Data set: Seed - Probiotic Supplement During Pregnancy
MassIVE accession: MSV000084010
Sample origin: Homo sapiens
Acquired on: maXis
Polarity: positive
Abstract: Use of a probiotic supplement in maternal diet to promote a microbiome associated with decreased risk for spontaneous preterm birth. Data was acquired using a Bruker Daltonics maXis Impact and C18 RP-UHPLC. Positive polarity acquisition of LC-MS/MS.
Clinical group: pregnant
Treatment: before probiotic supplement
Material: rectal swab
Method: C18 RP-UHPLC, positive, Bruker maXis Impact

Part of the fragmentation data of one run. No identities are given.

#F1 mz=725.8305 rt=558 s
over 70%:
725.8315
30 to 70%:
723.3946
10 to 30%:
667.3336
up to 10%:
80.9477 / 115.0761 / 171.1366 / 175.1332 / 337.1053 / 611.2687 / 668.3419 / 669.3431 / 706.1516 / 706.4961 / 723.5049

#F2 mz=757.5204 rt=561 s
over 70%:
757.5195
up to 10%:
184.8906 / 227.1326 / 337.1038 / 457.3194 / 753.5283 / 754.5056 / 755.5755

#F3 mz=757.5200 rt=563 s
over 70%:
757.5205
up to 10%:
337.1111 / 411.3597 / 457.3088 / 754.5193 / 755.5726

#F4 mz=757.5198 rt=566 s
over 70%:
757.5192
up to 10%:
337.1075 / 389.2543 / 755.5660

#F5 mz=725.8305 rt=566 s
over 70%:
725.8300
up to 10%:
447.2939 / 467.3117 / 496.3286 / 722.4850 / 723.5089

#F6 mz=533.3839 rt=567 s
over 70%:
533.3843
10 to 30%:
531.3903
up to 10%:
249.1112 / 318.7888 / 361.7873 / 381.8009 / 415.2820 / 426.7964 / 453.7864 / 489.8054

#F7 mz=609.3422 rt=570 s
over 70%:
609.3400
10 to 30%:
607.3276
up to 10%:
80.9475 / 606.4428 / 606.4839 / 607.4241

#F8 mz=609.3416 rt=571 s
over 70%:
609.3438
10 to 30%:
607.3242
up to 10%:
177.1188 / 423.3662 / 424.3756 / 607.4491

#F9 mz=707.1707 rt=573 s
over 70%:
707.1705
up to 10%:
73.0472 / 87.0464 / 115.0752 / 117.0908 / 149.0464 / 175.1333 / 223.0636 / 224.0645 / 225.0587 / 299.0600 / 300.0634 / 355.0711 / 356.0717 / 357.0728 / 360.0366 / 361.0261 / 705.4788

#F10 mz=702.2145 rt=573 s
over 70%:
355.0732
30 to 70%:
223.0650 / 299.0637 / 356.0724
10 to 30%:
117.0922 / 149.0444 / 225.0432 / 266.9992 / 281.0544 / 285.0101 / 297.0824 / 300.0640 / 341.0174 / 357.0696 / 359.0302 / 371.1028 / 429.0893 / 430.0894

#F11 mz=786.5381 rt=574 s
over 70%:
786.5406
up to 10%:
117.0900 / 365.1407 / 725.8334 / 783.5411 / 783.5986 / 783.8726 / 784.2051 / 784.5457 / 784.8711

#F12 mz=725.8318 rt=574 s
over 70%:
725.8313
up to 10%:
409.2695 / 409.7704 / 467.8100 / 563.3807 / 719.4799 / 722.5303 / 723.5535

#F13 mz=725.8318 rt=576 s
over 70%:
725.8311
up to 10%:
115.0753 / 380.2440 / 447.2917 / 467.3125 / 525.3566 / 679.4445

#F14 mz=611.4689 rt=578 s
over 70%:
609.3401
30 to 70%:
423.3646
10 to 30%:
424.3674
up to 10%:
80.9494 / 95.0858 / 191.1836 / 355.0721 / 405.3499 / 406.3550 / 608.3277 / 608.4125 / 609.4641

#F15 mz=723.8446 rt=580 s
over 70%:
186.1279 / 679.4733 / 721.5115
30 to 70%:
90.9745 / 117.0922 / 157.1205 / 337.1181 / 351.2238 / 389.2571 / 438.2898 / 447.3012 / 505.3373 / 506.3398 / 525.3527 / 554.3804 / 563.3791 / 583.3868 / 621.4269

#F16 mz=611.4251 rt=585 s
over 70%:
611.4259
30 to 70%:
609.3411
up to 10%:
223.0624 / 283.2664 / 284.8085 / 423.3540 / 595.5981 / 608.3339 / 609.4155 / 609.4769

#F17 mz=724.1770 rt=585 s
over 70%:
409.2747 / 447.2966
30 to 70%:
155.0805 / 233.1759 / 342.2138 / 351.2266 / 389.2568 / 438.2894 / 438.7896 / 467.3074 / 496.3274 / 506.3287 / 554.3696 / 563.3574 / 583.3974 / 720.6667 / 721.5017 / 722.4487

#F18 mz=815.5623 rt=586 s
over 70%:
815.5624
up to 10%:
337.1109 / 811.6301 / 812.6194 / 813.5953

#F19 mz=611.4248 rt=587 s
over 70%:
609.3440 / 611.4249
10 to 30%:
608.3361 / 609.4619
up to 10%:
284.8132 / 609.4944

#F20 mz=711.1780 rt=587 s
over 70%:
108.0870 / 117.0916
30 to 70%:
87.0446 / 115.0757 / 137.1072 / 157.1226 / 166.1286 / 175.1344 / 233.1763 / 389.2521 / 447.2937 / 505.3360
10 to 30%:
99.0815 / 291.2161 / 331.2104 / 563.3765 / 621.4188 / 679.4655

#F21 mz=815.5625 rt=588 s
over 70%:
815.5626
up to 10%:
337.1049 / 447.2949 / 652.5844 / 726.1757 / 813.5738

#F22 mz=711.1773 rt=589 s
over 70%:
108.0860 / 117.0908
30 to 70%:
87.0451 / 99.0815 / 115.0764 / 137.1067 / 157.1223 / 166.1285 / 175.1342 / 233.1751 / 389.2516 / 447.2921 / 505.3387 / 563.3737 / 621.4141 / 679.4622
10 to 30%:
186.1242 / 708.1702

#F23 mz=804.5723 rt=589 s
over 70%:
389.2518 / 447.2948 / 563.3796 / 621.4199
30 to 70%:
117.0914 / 175.1334 / 233.1756 / 331.2129 / 505.3364 / 622.4250 / 679.4614 / 680.4682 / 737.5018 / 802.8858
10 to 30%:
115.0759 / 157.1038 / 506.3387 / 795.5444

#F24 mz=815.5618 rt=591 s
over 70%:
815.5604
up to 10%:
814.5516 / 815.0521 / 815.4127 / 815.6757

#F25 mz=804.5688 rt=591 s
over 70%:
117.0915 / 389.2530 / 447.2939
30 to 70%:
115.0760 / 157.1030 / 175.1342 / 505.3356 / 563.3788 / 621.4186 / 679.4606 / 737.5028 / 795.5461 / 802.8860
10 to 30%:
186.1251 / 331.2121 / 503.3217 / 506.3380 / 796.5460

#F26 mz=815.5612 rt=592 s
over 70%:
815.5614
up to 10%:
813.5410

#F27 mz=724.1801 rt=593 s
over 70%:
117.0912 / 438.2912 / 467.3114
30 to 70%:
101.0946 / 233.1117 / 290.1586 / 307.1107 / 331.2102 / 380.2396 / 380.7484 / 389.2511 / 409.2720 / 505.3303 / 524.8359 / 525.3663 / 564.3792 / 679.4652 / 721.5374

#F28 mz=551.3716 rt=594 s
over 70%:
551.3680
10 to 30%:
80.9486 / 115.9640 / 190.9026 / 494.0016

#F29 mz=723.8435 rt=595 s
over 70%:
117.0910 / 467.3060 / 679.4579
30 to 70%:
174.0775 / 175.1323 / 186.1250 / 244.1654 / 389.2507 / 411.3694 / 438.2982 / 447.2894 / 467.8117 / 525.3611 / 525.8564 / 554.8734 / 583.3929 / 685.4447 / 721.5511

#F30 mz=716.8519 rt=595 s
over 70%:
380.2462 / 409.2686 / 438.2895 / 467.3085
30 to 70%:
186.1232 / 389.2537 / 409.7708 / 438.7904 / 447.2957 / 467.8111 / 496.3293 / 496.8292 / 525.3525 / 554.3721
10 to 30%:
117.0921 / 175.1332 / 351.2261 / 505.3357

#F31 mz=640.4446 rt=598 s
over 70%:
640.4457
up to 10%:
80.9497 / 303.8315 / 337.1041

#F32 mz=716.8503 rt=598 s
over 70%:
409.2697 / 438.2891 / 467.3088 / 496.3311
30 to 70%:
351.2275 / 380.2461 / 389.2529 / 438.7926 / 447.2919 / 467.8106 / 496.8311 / 525.3520 / 554.3743
10 to 30%:
117.0913 / 175.1337 / 186.1244 / 409.7690 / 505.3346

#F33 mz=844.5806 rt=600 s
over 70%:
844.5820
up to 10%:
184.8886 / 337.1038 / 365.1409 / 389.2576 / 841.6438

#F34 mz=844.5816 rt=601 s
over 70%:
844.5826
up to 10%:
117.0913 / 337.0995 / 505.3333 / 725.4960 / 784.1885 / 841.6312 / 842.5760

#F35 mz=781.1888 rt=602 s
over 70%:
781.1892
up to 10%:
223.0677 / 299.0631 / 300.0715 / 301.0632 / 341.0269 / 343.0202 / 355.0692 / 356.0719 / 357.0707 / 360.0319 / 371.1004 / 372.1023 / 373.1054 / 725.4928 / 725.8289 / 726.1675 / 726.4931

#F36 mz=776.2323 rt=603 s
over 70%:
355.0707
30 to 70%:
223.0653 / 299.0609 / 357.0679 / 359.0270 / 371.1035
10 to 30%:
224.0674 / 266.9988 / 281.0510 / 285.0136 / 297.0836 / 341.0219 / 356.0718 / 372.1024 / 429.0907 / 725.4880 / 725.8333 / 726.1626

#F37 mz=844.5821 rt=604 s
over 70%:
844.5820
up to 10%:
447.2935 / 737.5034

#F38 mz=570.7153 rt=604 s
over 70%:
570.7181
up to 10%:
117.9623 / 175.0727 / 191.0218 / 249.0617

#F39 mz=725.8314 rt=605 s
over 70%:
725.8304
up to 10%:
87.0452 / 99.0756 / 115.0796 / 117.0919 / 175.1342 / 233.1786 / 262.2548 / 337.0980 / 351.2266 / 380.2530 / 389.2545 / 445.2690 / 467.3097 / 525.3462 / 685.4481 / 719.4857 / 723.5708

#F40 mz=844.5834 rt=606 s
over 70%:
844.5816
up to 10%:
843.5775 / 844.0771 / 844.4553 / 844.7983 / 844.9893

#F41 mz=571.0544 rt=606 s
over 70%:
571.0516
up to 10%:
115.9658 / 117.0917 / 505.3355 / 569.4792

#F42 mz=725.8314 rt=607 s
over 70%:
725.8306
up to 10%:
108.0879 / 117.0909 / 175.1333 / 233.1749 / 313.2002 / 367.1457 / 380.2445 / 409.2639 / 447.2944 / 505.3490 / 525.8631 / 554.3663 / 563.3801 / 621.4354 / 679.4772 / 685.4217 / 723.5759

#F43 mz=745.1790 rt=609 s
over 70%:
745.1787
10 to 30%:
743.5688
up to 10%:
117.0905 / 299.0630 / 337.1132 / 409.2630 / 505.3335 / 725.4976 / 725.8331 / 726.1570 / 737.5081 / 743.4957

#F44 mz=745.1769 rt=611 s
over 70%:
745.1793
up to 10%:
115.0767 / 117.0926 / 117.9598 / 190.9060 / 290.1546 / 337.1115 / 525.3591 / 725.4979 / 725.8385 / 743.0100 / 743.5640

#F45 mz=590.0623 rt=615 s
over 70%:
590.0649
up to 10%:
117.0902 / 119.9560 / 177.1305 / 333.1988 / 365.1429 / 421.2329 / 588.4579

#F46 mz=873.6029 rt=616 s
over 70%:
873.6025
up to 10%:
115.9645 / 389.2554 / 447.2912 / 505.3332 / 563.3880 / 621.4186 / 679.4578 / 871.5541 / 871.6019

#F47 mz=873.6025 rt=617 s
over 70%:
873.6027
up to 10%:
389.2443 / 420.7079 / 563.3819 / 679.4576 / 737.5153 / 795.5384

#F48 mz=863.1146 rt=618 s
over 70%:
117.0916 / 447.2927 / 563.3777 / 621.4183 / 679.4575
30 to 70%:
157.1051 / 175.1332 / 186.1250 / 233.1758 / 389.2518 / 505.3373 / 737.5025 / 738.5065 / 795.5463 / 853.5858
10 to 30%:
99.0816 / 115.0746 / 680.4625

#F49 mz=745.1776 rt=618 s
over 70%:
745.1771
up to 10%:
115.0770 / 117.0920 / 117.9590 / 175.1328 / 203.0941 / 233.1134 / 337.1068 / 380.2501 / 409.7618 / 438.2840 / 467.3148 / 467.8172 / 496.3242 / 505.3322 / 525.3572 / 525.8544 / 743.5638

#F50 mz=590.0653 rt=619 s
over 70%:
590.0652
up to 10%:
115.9657 / 174.0715 / 249.0660 / 305.1726 / 307.1068 / 334.2150 / 371.2423 / 587.4756

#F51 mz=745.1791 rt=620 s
over 70%:
745.1788
up to 10%:
99.0806 / 115.0785 / 117.0921 / 157.1031 / 299.0667 / 307.1016 / 389.2550 / 409.2725 / 429.2878 / 437.2841 / 447.2957 / 468.3162 / 525.8563 / 655.3633 / 680.4481 / 717.8066 / 743.5362

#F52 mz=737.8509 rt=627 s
over 70%:
409.2663 / 438.2908 / 467.3103
30 to 70%:
117.0918 / 175.1324 / 371.2411 / 380.2477 / 389.2531 / 409.7685 / 438.7922 / 447.2942 / 467.8107 / 496.3298 / 496.8303 / 505.3363 / 525.3500 / 554.3735
10 to 30%:
380.7481

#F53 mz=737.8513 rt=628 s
over 70%:
380.2474 / 409.2679 / 438.2895 / 447.2937 / 467.3102 / 496.3315
30 to 70%:
117.0919 / 175.1335 / 351.2239 / 389.2527 / 409.7689 / 438.7902 / 467.8119 / 496.8313 / 525.3530 / 525.8536 / 554.3724 / 583.3933

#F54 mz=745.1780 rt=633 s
over 70%:
745.1779
up to 10%:
117.0920 / 157.1038 / 175.1348 / 186.1230 / 249.0636 / 380.2496 / 409.2651 / 438.2864 / 447.2950 / 467.3144 / 496.3337 / 505.3319 / 554.3715 / 563.3781 / 679.4545 / 737.5131 / 738.5101

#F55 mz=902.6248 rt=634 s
over 70%:
902.6238
up to 10%:
117.0923 / 186.1234 / 233.1767 / 389.2540 / 447.2939 / 505.3328 / 621.4273 / 737.5275 / 745.1791 / 745.5087 / 795.5289 / 899.9485 / 900.2892

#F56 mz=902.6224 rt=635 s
over 70%:
902.6227
up to 10%:
117.0920 / 175.1330 / 505.3300 / 679.4645 / 737.5018 / 745.1837 / 745.5123 / 745.8509 / 899.9667 / 900.2957 / 900.6255

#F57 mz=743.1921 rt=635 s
over 70%:
117.0919 / 261.1343 / 467.3120 / 496.3219 / 525.8509 / 621.4215
30 to 70%:
174.0714 / 329.1828 / 337.1057 / 380.2517 / 409.2695 / 438.7901 / 467.8180 / 496.8338 / 539.2843 / 554.3688 / 679.4615 / 737.5094

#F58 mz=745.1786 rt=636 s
over 70%:
745.1775
up to 10%:
115.0762 / 117.0909 / 157.1231 / 174.0719 / 175.1326 / 233.1768 / 261.1330 / 351.2265 / 380.2478 / 438.2871 / 447.2901 / 467.3134 / 496.3300 / 505.3373 / 525.3458 / 621.4186 / 737.5068

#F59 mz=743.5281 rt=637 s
over 70%:
117.0909 / 175.1322 / 232.1124 / 389.2521 / 409.2657 / 447.2903 / 467.3098 / 496.3332 / 505.3347 / 737.5051
30 to 70%:
115.0763 / 155.0818 / 174.0731 / 203.0919 / 380.2433 / 554.3767 / 563.3793 / 621.4236

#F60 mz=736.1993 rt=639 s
over 70%:
409.2677 / 438.2885 / 467.3097 / 496.3304
30 to 70%:
117.0914 / 313.1996 / 351.2257 / 380.2464 / 389.2520 / 409.7688 / 438.7875 / 447.2934 / 467.8132 / 496.8312 / 525.3501 / 525.8543 / 554.3734
10 to 30%:
583.3931
